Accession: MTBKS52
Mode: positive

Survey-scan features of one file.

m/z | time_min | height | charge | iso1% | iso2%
258.895 | 12.35 | 7.4e0 | - | - | -
241.895 | 12.36 | 2.1e1 | - | - | -
223.992 | 12.36 | 1.6e1 | - | - | -
126.963 | 12.36 | 5.1e0 | - | - | -
149.986 | 12.36 | 4.9e0 | - | - | -
143.961 | 12.37 | 3.0e1 | - | - | -
140.992 | 12.37 | 2.6e1 | - | - | -
113.016 | 12.37 | 1.9e1 | - | - | -
117.965 | 12.37 | 1.1e1 | - | - | -
147.004 | 12.37 | 2.0e0 | - | - | -
110.021 | 12.39 | 3.4e1 | - | - | -
171.998 | 12.39 | 5.1e0 | - | - | -
512.463 | 12.39 | 4.1e0 | - | - | -
103.958 | 12.39 | 2.0e0 | - | - | -
391.305 | 12.40 | 2.0e0 | - | - | -
161.976 | 12.41 | 4.7e0 | - | - | -
169.994 | 12.41 | 5.1e0 | - | - | -
112.523 | 12.42 | 2.4e1 | - | - | -
128.954 | 12.42 | 1.8e1 | - | - | -
103.016 | 12.42 | 3.0e0 | - | - | -
110.976 | 12.43 | 3.0e0 | - | - | -
101.009 | 12.44 | 9.0e0 | - | - | -
109.518 | 12.44 | 4.4e0 | - | - | -
158.001 | 12.45 | 9.6e0 | - | - | -
102.512 | 12.45 | 5.1e0 | - | - | -
110.520 | 12.45 | 3.0e0 | - | - | -
522.361 | 12.46 | 3.3e1 | - | - | -
111.982 | 12.46 | 1.1e1 | - | - | -
114.976 | 12.46 | 2.0e0 | - | - | -
101.074 | 12.47 | 1.2e1 | - | - | -
178.999 | 12.47 | 8.1e0 | - | - | -
101.013 | 12.48 | 7.1e0 | - | - | -
101.512 | 12.49 | 1.2e1 | - | - | -
102.040 | 12.49 | 3.6e0 | - | - | -
241.890 | 12.50 | 2.3e1 | - | - | -
128.960 | 12.50 | 2.0e1 | - | - | -
126.959 | 12.50 | 7.1e0 | - | - | -
186.972 | 12.51 | 3.4e1 | - | - | -
223.997 | 12.52 | 1.7e1 | - | - | -
215.124 | 12.52 | 2.0e0 | - | - | -
